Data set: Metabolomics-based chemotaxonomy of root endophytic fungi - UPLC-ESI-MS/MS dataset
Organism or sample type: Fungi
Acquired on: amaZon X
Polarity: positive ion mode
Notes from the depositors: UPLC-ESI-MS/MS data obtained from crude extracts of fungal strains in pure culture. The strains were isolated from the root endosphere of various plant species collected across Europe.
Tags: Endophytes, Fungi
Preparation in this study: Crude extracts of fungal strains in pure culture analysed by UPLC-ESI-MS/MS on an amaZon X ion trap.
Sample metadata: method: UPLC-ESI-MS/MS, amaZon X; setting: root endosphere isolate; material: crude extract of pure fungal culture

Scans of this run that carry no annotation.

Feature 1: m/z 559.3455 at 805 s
(542.3651, 28);(542.1628, 22);(541.3052, 92);(540.3117, 65);(523.3477, 24);(479.2406, 55);(477.3129, 24);(475.1772, 24);(466.2663, 35);(439.3774, 100);(433.3180, 32);(409.1811, 30);(408.2921, 37);(391.3057, 26);(331.0631, 25);(325.0693, 39);(323.2357, 23);(259.1141, 25)

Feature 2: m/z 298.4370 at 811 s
(279.7755, 19);(279.3370, 29);(279.1599, 58);(274.9285, 77);(265.0842, 26);(242.1471, 21);(233.1154, 20);(221.1469, 24);(213.2002, 21);(201.1098, 36);(199.0530, 27);(187.2094, 20);(185.0904, 18);(182.9702, 100);(173.0816, 23);(171.1156, 57);(133.0218, 32);(122.9905, 24)

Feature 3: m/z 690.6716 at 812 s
(572.3499, 6);(571.3580, 18);(550.4209, 45);(549.4449, 100)

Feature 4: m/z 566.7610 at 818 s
(509.1971, 5);(507.2208, 11);(433.2657, 2);(417.1436, 3);(416.1978, 2);(415.2265, 5);(389.1810, 4);(388.7110, 14);(388.2075, 45);(387.7246, 39);(387.2428, 100);(386.8153, 2);(386.2544, 3);(385.7362, 4);(360.2047, 3);(359.1064, 2);(342.2845, 16);(341.3099, 63)

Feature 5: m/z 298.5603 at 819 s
(282.3344, 30);(280.1266, 92);(279.1980, 90);(268.2095, 70);(256.1466, 55);(241.1574, 55);(239.1400, 64);(234.1778, 32);(229.1470, 30);(213.2556, 32);(201.1777, 31);(188.9908, 100);(187.1813, 50);(173.0642, 84);(167.1158, 64);(135.0842, 54);(125.1169, 58);(105.1156, 88)

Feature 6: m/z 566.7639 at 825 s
(551.3177, 100);(549.3050, 8);(548.5065, 10);(548.2478, 7);(547.3534, 10);(529.2079, 6);(463.3834, 6);(439.2668, 11);(435.2358, 6);(388.7278, 6);(388.1642, 17);(387.7413, 6);(387.2272, 13);(357.2906, 10);(355.2776, 10);(341.2938, 9);(327.1121, 16);(313.2205, 10)

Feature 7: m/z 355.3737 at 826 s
(337.2013, 90);(319.2135, 40);(310.2284, 29);(309.1927, 100);(295.1809, 35);(270.1938, 48);(269.1797, 61);(259.1732, 41);(255.1629, 70);(253.1173, 25);(241.1507, 28);(231.1059, 54);(227.2066, 45);(215.1505, 43);(213.1227, 45);(199.1248, 26);(187.1688, 41);(149.1964, 27)

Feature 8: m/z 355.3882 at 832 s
(337.2181, 100);(319.2293, 24);(311.1307, 35);(309.1236, 56);(299.0520, 29);(293.1685, 30);(284.9787, 26);(270.1818, 38);(269.1480, 26);(255.1604, 37);(253.0464, 32);(241.2248, 28);(227.1724, 38);(213.1417, 29);(175.0947, 31);(159.1630, 31);(147.0589, 28);(145.1026, 35)

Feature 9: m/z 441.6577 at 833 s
(425.3690, 50);(424.3161, 47);(423.2280, 45);(405.2943, 54);(327.1568, 36);(301.1097, 28);(287.2532, 100);(287.0040, 36);(285.1943, 45);(259.2527, 40);(247.1644, 36);(235.0493, 96);(215.1211, 34);(191.1864, 61);(189.0564, 35);(187.1302, 27);(147.1039, 29);(133.0908, 45)

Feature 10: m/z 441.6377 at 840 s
(437.3297, 13);(425.2578, 24);(424.3525, 19);(423.3360, 100);(422.3905, 14);(422.2149, 45);(409.2470, 14);(397.1362, 14);(396.3188, 16);(395.2333, 32);(327.2441, 17);(315.2462, 16);(313.3052, 16);(311.3159, 19);(287.1157, 21);(261.1601, 34);(231.2544, 13);(159.1801, 14)

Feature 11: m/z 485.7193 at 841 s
(469.2927, 46);(468.3372, 60);(467.3275, 100);(466.2797, 85);(443.2217, 27);(441.2596, 32);(439.4749, 36);(429.2180, 40);(427.2832, 29);(425.1249, 38);(415.3274, 27);(398.2214, 32);(391.2751, 37);(387.6831, 29);(315.1812, 33);(305.0925, 41);(291.2386, 32);(243.0438, 43)

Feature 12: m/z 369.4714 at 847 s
(352.2750, 21);(351.1843, 53);(333.2489, 16);(324.2399, 23);(323.1998, 100);(309.2083, 23);(273.1422, 17);(271.2203, 15);(270.2007, 59);(269.2402, 47);(255.1238, 21);(245.1312, 32);(229.1842, 30);(227.1283, 45);(215.1624, 16);(199.1608, 26);(187.0822, 24);(159.1099, 16)

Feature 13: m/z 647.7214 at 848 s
(613.2996, 3);(593.3474, 4);(592.3313, 13);(591.3519, 51);(535.2783, 7);(479.2688, 5);(442.2538, 29);(441.2447, 100);(423.2049, 4);(386.1343, 9);(385.2245, 33);(367.1847, 4);(348.1955, 8);(347.0898, 7);(329.1326, 24);(291.1392, 13);(273.0898, 5);(235.0441, 8)

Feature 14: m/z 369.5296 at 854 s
(352.2496, 24);(351.2130, 100);(333.2302, 20);(324.2118, 33);(323.2125, 87);(313.1769, 19);(309.2259, 31);(281.1251, 34);(273.1462, 19);(270.1616, 38);(269.2470, 46);(255.1512, 39);(245.1157, 37);(229.1468, 27);(227.1379, 45);(199.1997, 32);(187.1427, 30);(173.1693, 26)

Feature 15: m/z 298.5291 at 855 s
(281.1164, 11);(280.3040, 15);(270.1157, 9);(256.2290, 13);(255.1583, 100);(241.9278, 13);(241.1243, 17);(239.1736, 23);(228.1696, 12);(227.1368, 30);(216.1469, 27);(213.1392, 32);(201.1363, 16);(185.1854, 13);(159.1468, 14);(148.1781, 9);(135.0843, 8);(105.0063, 11)

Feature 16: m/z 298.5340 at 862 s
(296.9897, 10);(282.3482, 100);(279.0531, 33);(269.2711, 21);(268.1149, 18);(262.1468, 13);(261.1666, 59);(257.1626, 20);(256.2029, 6);(251.1784, 14);(250.2412, 83);(239.2719, 39);(213.0308, 48);(198.9999, 95);(197.2075, 7);(186.1775, 24);(159.0833, 7);(149.0841, 25)

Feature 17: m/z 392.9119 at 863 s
(373.2639, 5);(333.1334, 5);(321.1824, 7);(281.1292, 21);(280.0422, 8);(278.9972, 41);(269.1927, 17);(268.1650, 54);(267.0945, 13);(261.0401, 13);(260.7470, 8);(260.3125, 13);(253.1908, 6);(195.1084, 5);(167.0175, 23);(149.9942, 10);(149.0042, 100);(113.1387, 6)

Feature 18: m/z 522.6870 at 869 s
(506.3262, 8);(483.4286, 4);(479.3060, 4);(478.2446, 8);(477.1157, 3);(453.2120, 3);(441.0531, 3);(421.2907, 4);(419.2247, 3);(395.1156, 3);(367.2506, 7);(299.2658, 22);(298.3546, 100);(271.2930, 15);(270.2937, 80);(268.2325, 3);(253.0120, 4);(210.1150, 4)

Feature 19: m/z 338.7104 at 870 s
(322.2628, 18);(321.3138, 100);(320.2439, 6);(319.3067, 6);(304.3159, 8);(303.2716, 72);(296.2650, 6);(282.2495, 8);(254.2103, 6);(233.2101, 11);(223.1255, 7);(198.1794, 6);(185.0916, 6);(176.9349, 6);(170.1744, 6);(163.1455, 10);(149.0853, 15);(135.1472, 8)

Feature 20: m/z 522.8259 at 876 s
(506.3303, 12);(505.4421, 14);(503.3882, 14);(479.2925, 25);(477.3359, 24);(465.2428, 34);(463.1537, 14);(462.1122, 12);(461.1467, 14);(441.1693, 15);(351.2240, 21);(350.2195, 15);(299.3710, 44);(298.3400, 100);(297.0888, 13);(283.0620, 29);(271.2729, 19);(270.2145, 46)

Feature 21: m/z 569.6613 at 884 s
(554.3475, 5);(553.4224, 12);(552.3802, 4);(551.2948, 8);(523.3694, 4);(513.3135, 23);(491.1284, 4);(485.1563, 3);(469.1779, 3);(457.0605, 8);(440.1326, 4);(439.2719, 3);(425.3790, 4);(422.2575, 4);(381.2760, 5);(371.1683, 20);(302.1262, 18);(301.1739, 100)

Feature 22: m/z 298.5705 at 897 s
(265.1782, 100);(264.7706, 13);(220.1154, 71);(211.0843, 20);(194.9592, 31)

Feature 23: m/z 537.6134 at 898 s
(520.9001, 2);(520.5410, 2);(503.4821, 3);(493.4433, 4);(491.3692, 12);(476.3878, 6);(450.3974, 3);(435.3032, 3);(421.2960, 3);(340.0621, 4);(283.2091, 3);(260.9595, 3);(256.1488, 11);(255.1298, 100);(243.1469, 2);(213.0618, 10);(197.0588, 14);(177.0949, 3)

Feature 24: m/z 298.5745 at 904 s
(278.9595, 89);(270.3344, 84);(269.3027, 23);(255.0526, 41);(253.0588, 100);(110.9853, 6)

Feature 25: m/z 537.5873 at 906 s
(520.4865, 10);(519.1686, 13);(516.3658, 10);(497.2266, 30);(492.3156, 8);(491.5431, 9);(491.3211, 19);(479.2915, 7);(463.1729, 8);(425.0735, 7);(411.1544, 10);(409.2630, 6);(383.2375, 8);(348.9940, 7);(256.1135, 10);(255.1130, 100);(213.0755, 15);(197.1370, 8)

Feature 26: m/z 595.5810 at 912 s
(577.3662, 2);(509.1219, 2);(314.1241, 16);(313.1589, 100);(271.1112, 17);(256.1085, 3);(255.1194, 27);(213.1099, 4)

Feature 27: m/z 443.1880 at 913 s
(426.2604, 89);(424.1287, 35);(405.1875, 34);(399.1629, 61);(398.0242, 47);(397.1715, 51);(385.2917, 100);(384.2308, 34);(357.0251, 34);(344.0876, 36);(341.2335, 35);(317.2109, 38);(315.0996, 95);(261.1034, 60);(259.1029, 34);(247.1900, 53);(205.0615, 34);(169.2008, 36)

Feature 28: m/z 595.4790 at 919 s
(549.3687, 4);(539.4195, 2);(513.2263, 4);(509.2802, 3);(509.0718, 3);(477.1155, 2);(469.1083, 2);(464.2872, 2);(410.1356, 2);(406.0532, 3);(332.1156, 3);(314.1373, 18);(313.1696, 100);(280.9329, 3);(271.1466, 21);(256.1638, 3);(255.1098, 43);(213.0985, 3)

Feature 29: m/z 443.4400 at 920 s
(441.3295, 37);(427.2581, 64);(424.2783, 33);(408.2626, 23);(407.2424, 42);(399.1543, 100);(398.0843, 37);(396.2303, 24);(395.3187, 31);(385.2636, 71);(371.1647, 31);(363.2341, 37);(345.1656, 22);(311.2403, 29);(271.2516, 23);(261.0491, 70);(248.0735, 32);(247.1905, 63)

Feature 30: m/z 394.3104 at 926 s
(377.2527, 5);(375.2257, 5);(336.2754, 4);(335.2398, 16);(323.2403, 21);(322.2137, 16);(309.2128, 7);(269.1547, 42);(268.1216, 100);(267.1611, 18);(265.1694, 5);(252.1424, 4);(251.1978, 8);(249.1040, 6);(211.1173, 6);(199.1462, 5);(135.0983, 5);(134.1171, 56)

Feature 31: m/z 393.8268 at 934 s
(375.2317, 4);(336.2433, 5);(335.1902, 16);(323.1170, 4);(309.2030, 5);(291.2314, 3);(284.2634, 3);(283.2939, 4);(270.1681, 4);(269.1326, 36);(268.1490, 100);(267.1390, 18);(265.2335, 3);(253.1042, 5);(251.1706, 12);(211.0929, 8);(199.0860, 11);(173.1686, 4)

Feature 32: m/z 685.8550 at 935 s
(683.3842, 90);(677.4526, 54);(670.5217, 30);(656.3976, 37);(653.2096, 44);(650.4758, 57);(647.3348, 28);(639.1781, 35);(637.6467, 33);(615.2407, 100);(603.3359, 33);(597.2719, 48);(541.2405, 43);(503.1002, 56);(419.1188, 32);(396.3030, 64);(389.9904, 29);(295.1780, 30)

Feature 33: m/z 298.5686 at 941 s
(279.2164, 93);(270.2710, 19);(268.2037, 100);(253.0210, 30);(224.8229, 5);(198.9577, 17);(179.9594, 20);(155.1777, 21)

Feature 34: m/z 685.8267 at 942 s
(683.6230, 32);(683.3367, 69);(681.5851, 39);(668.3903, 76);(666.2840, 60);(665.5844, 74);(647.2079, 30);(640.2933, 42);(616.5585, 29);(575.3361, 58);(573.0223, 41);(515.5806, 100);(489.1996, 38);(447.3158, 41);(429.2965, 91);(413.2302, 46);(387.2638, 53);(329.1942, 33)

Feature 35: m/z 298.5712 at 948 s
(279.2101, 63);(271.1157, 13);(270.0842, 20);(268.2017, 100);(265.0231, 41);(253.1186, 16);(252.7695, 10);(226.8959, 6);(211.1157, 36);(160.8790, 25);(140.0179, 2);(124.9306, 8);(115.9555, 5)

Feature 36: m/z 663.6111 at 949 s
(661.3941, 6);(609.3608, 4);(608.2937, 23);(607.2969, 100);(553.2421, 5);(552.2708, 37);(551.2770, 89);(550.3368, 2);(544.3334, 4);(543.3568, 12);(497.3071, 3);(496.2424, 16);(495.2423, 22);(490.2278, 3);(489.4104, 8);(481.2688, 3);(449.2729, 2);(405.1979, 7)

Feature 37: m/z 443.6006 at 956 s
(427.3869, 68);(425.0547, 22);(401.1530, 18);(399.3007, 100);(397.2567, 41);(387.1872, 21);(385.2639, 40);(343.0802, 21);(306.8464, 18);(301.0846, 18);(283.1737, 24);(271.1124, 21);(261.1364, 64);(257.0766, 30);(231.0113, 20);(177.0728, 17);(161.0671, 19);(133.0941, 26)

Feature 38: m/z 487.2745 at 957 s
(485.3258, 54);(471.2959, 41);(470.2765, 25);(468.2000, 28);(467.3243, 30);(443.0676, 34);(441.2627, 60);(439.3335, 24);(430.2007, 35);(429.3383, 58);(427.2561, 27);(426.4018, 26);(425.2643, 35);(315.1381, 28);(313.2644, 34);(305.1316, 100);(278.2483, 25);(264.0543, 29)

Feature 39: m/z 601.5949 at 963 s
(599.4395, 6);(585.1820, 14);(583.3252, 7);(557.3656, 6);(526.2265, 7);(485.3656, 6);(472.3976, 6);(471.3706, 8);(459.3590, 12);(416.2281, 6);(415.1821, 19);(399.2252, 7);(350.2173, 21);(349.1071, 100);(323.8655, 6);(293.2001, 14);(283.2732, 8);(232.9743, 7)

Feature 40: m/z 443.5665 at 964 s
(427.2243, 39);(425.5191, 21);(425.2506, 22);(424.2623, 24);(399.2161, 49);(397.1724, 36);(387.2186, 19);(385.2587, 74);(333.2178, 19);(328.1468, 19);(317.0838, 17);(315.0694, 34);(311.2706, 23);(261.0732, 100);(258.9950, 18);(245.1013, 30);(159.0876, 23);(156.0829, 16)

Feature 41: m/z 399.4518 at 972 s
(382.1678, 22);(381.3096, 26);(380.2267, 33);(343.1763, 14);(341.2551, 39);(327.2352, 16);(311.2080, 40);(309.2391, 13);(300.1023, 14);(299.1414, 100);(298.7891, 16);(296.2373, 23);(283.2901, 17);(262.2833, 19);(231.0104, 22);(217.0691, 20);(199.0166, 24);(147.0645, 38)

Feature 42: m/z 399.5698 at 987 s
(397.2074, 10);(382.3150, 17);(379.3502, 12);(342.2345, 8);(341.2275, 34);(338.0534, 9);(327.3155, 13);(313.1569, 9);(311.2600, 60);(299.1035, 100);(293.0433, 10);(283.2509, 26);(217.1098, 11);(204.9282, 10);(199.0567, 38);(164.0847, 14);(156.0551, 9);(147.0132, 48)

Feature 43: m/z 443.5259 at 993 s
(427.2380, 45);(425.2814, 36);(424.4055, 55);(401.3233, 31);(399.2162, 77);(398.2838, 29);(397.9585, 28);(385.2710, 100);(367.4000, 31);(357.1175, 32);(325.1741, 25);(314.9928, 24);(311.2717, 28);(309.2667, 29);(306.8882, 28);(271.0921, 39);(261.0872, 69);(161.0777, 24)

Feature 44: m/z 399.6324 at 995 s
(383.0632, 12);(382.2870, 17);(381.3767, 15);(380.1370, 13);(355.1245, 18);(353.1972, 17);(341.2585, 30);(331.8656, 12);(327.0325, 13);(311.3853, 12);(311.1515, 21);(299.1175, 100);(296.2174, 22);(294.0948, 11);(217.1234, 19);(198.9957, 56);(147.0844, 40);(142.9316, 19)

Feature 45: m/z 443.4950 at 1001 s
(441.3369, 42);(427.1387, 34);(425.1759, 36);(399.2611, 70);(398.1595, 23);(385.3367, 77);(373.2470, 25);(357.0665, 21);(311.2481, 52);(306.8314, 23);(303.1043, 21);(274.7044, 25);(261.1278, 100);(247.1289, 21);(240.9530, 26);(204.1295, 25);(185.1737, 22);(175.0628, 26)

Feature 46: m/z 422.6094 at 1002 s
(405.3104, 4);(403.2244, 5);(378.2910, 5);(377.2164, 19);(351.2598, 4);(350.2574, 9);(338.1777, 4);(337.2568, 41);(336.2349, 100);(322.3350, 7);(321.1406, 10);(297.2801, 4);(296.2322, 16);(195.0552, 10);(148.0673, 15);(146.9787, 5);(135.1256, 6);(134.1125, 48)

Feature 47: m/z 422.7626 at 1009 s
(378.2560, 3);(377.3469, 9);(364.2620, 3);(352.2361, 2);(351.2737, 8);(350.2338, 7);(338.2087, 3);(337.2925, 30);(336.2396, 100);(323.1741, 3);(322.2361, 9);(296.2218, 5);(239.1123, 2);(195.0909, 5);(149.1128, 3);(148.0737, 11);(135.0930, 2);(134.1074, 22)

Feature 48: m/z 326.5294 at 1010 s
(308.9908, 10);(295.1156, 20);(291.0220, 12);(282.2724, 10);(279.1156, 20);(271.0900, 26);(269.2176, 20);(269.0506, 20);(257.0533, 12);(229.0530, 14);(227.9595, 9);(210.9700, 8);(194.2094, 10);(187.2084, 100);(185.1923, 13);(184.2034, 36);(158.9348, 10);(125.0392, 11)

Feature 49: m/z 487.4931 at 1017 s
(485.3593, 68);(471.2713, 68);(470.2015, 33);(469.2535, 43);(453.2495, 33);(441.2458, 35);(440.9183, 26);(440.1996, 31);(431.2937, 43);(430.2382, 50);(429.3188, 100);(427.2660, 40);(426.1669, 28);(401.3578, 26);(305.1205, 82);(264.0438, 61);(244.0479, 29);(191.0440, 33)

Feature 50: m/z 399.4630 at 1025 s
(397.0850, 10);(381.1785, 18);(380.2209, 13);(379.1408, 13);(372.2103, 10);(354.8325, 10);(353.2244, 22);(341.1685, 22);(339.1552, 10);(311.2507, 26);(310.3031, 14);(300.1943, 10);(299.1114, 100);(217.0963, 19);(215.1406, 10);(199.0960, 22);(164.0663, 11);(147.1020, 28)

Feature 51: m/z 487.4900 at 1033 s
(485.3487, 52);(471.4914, 19);(471.2089, 35);(469.2641, 22);(467.2970, 17);(449.0520, 19);(441.3033, 48);(431.3692, 18);(429.4318, 35);(429.2130, 62);(425.2867, 21);(404.9575, 17);(329.3217, 18);(315.1082, 43);(305.0673, 100);(264.1245, 51);(260.9950, 23);(249.1256, 20)

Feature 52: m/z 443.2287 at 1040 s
(441.2178, 21);(427.1984, 20);(423.3659, 33);(399.2444, 23);(385.2789, 100);(384.2545, 24);(373.1118, 22);(371.2630, 23);(367.2732, 45);(359.1329, 20);(340.2475, 28);(324.2899, 31);(317.1184, 32);(315.1727, 30);(311.2844, 64);(301.2695, 23);(261.0416, 89);(247.1349, 20)

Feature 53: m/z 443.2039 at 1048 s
(426.2554, 26);(425.2887, 34);(424.3217, 44);(423.3057, 26);(399.1928, 41);(397.2146, 36);(385.2082, 51);(384.2344, 24);(375.0034, 24);(373.1057, 24);(358.1042, 24);(357.0591, 26);(315.1792, 28);(311.3065, 41);(309.2337, 33);(271.1125, 35);(261.1435, 100);(257.1329, 28)

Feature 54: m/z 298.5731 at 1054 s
(280.1154, 46);(279.1797, 31);(254.1477, 100);(252.9956, 13);(252.7710, 13);(250.7983, 9);(242.0842, 18);(237.2406, 68);(236.0218, 36);(219.0842, 54);(208.2493, 50);(179.9577, 17);(157.1781, 61);(100.0837, 47)

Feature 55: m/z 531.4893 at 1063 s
(529.3052, 85);(515.2551, 65);(514.4410, 47);(513.7256, 29);(513.2345, 50);(510.4064, 31);(489.1033, 36);(487.3002, 64);(486.2263, 48);(485.3590, 37);(484.9016, 27);(481.4675, 31);(460.0817, 28);(458.6797, 29);(449.4244, 36);(411.3148, 45);(349.1407, 100);(204.9594, 34)

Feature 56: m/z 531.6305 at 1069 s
(517.9645, 41);(515.2793, 100);(512.1149, 45);(511.0154, 51);(509.6678, 41);(487.3141, 46);(485.8171, 72);(485.2112, 51);(481.7051, 42);(473.2553, 40);(470.0693, 36);(459.3426, 37);(451.2198, 62);(411.2701, 49);(349.1937, 82);(345.1288, 39);(187.1368, 40);(163.0060, 37)

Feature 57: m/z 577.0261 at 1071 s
(575.3053, 100);(565.2212, 11);(559.2435, 11);(556.2535, 8);(536.6771, 11);(534.2399, 8);(531.2338, 14);(514.4698, 9);(498.9580, 8);(455.4239, 7);(405.1718, 13);(394.2187, 11);(393.9932, 10);(393.0826, 8);(339.0601, 9);(321.0367, 10);(265.2373, 16);(239.2354, 9)

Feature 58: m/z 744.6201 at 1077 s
(604.4407, 50);(603.7521, 11);(603.5087, 100)

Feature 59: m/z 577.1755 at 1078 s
(575.5148, 30);(575.3238, 100);(568.1785, 14);(560.3083, 20);(558.1128, 14);(557.5167, 21);(556.8575, 14);(529.9045, 12);(529.3711, 20);(517.3848, 20);(474.7126, 15);(470.2408, 10);(455.2878, 12);(405.1165, 17);(393.1273, 12);(265.1149, 11);(237.1135, 20);(176.9910, 11)

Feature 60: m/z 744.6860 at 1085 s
(604.5911, 5);(604.4257, 44);(603.7819, 12);(603.5267, 100);(601.6898, 2)
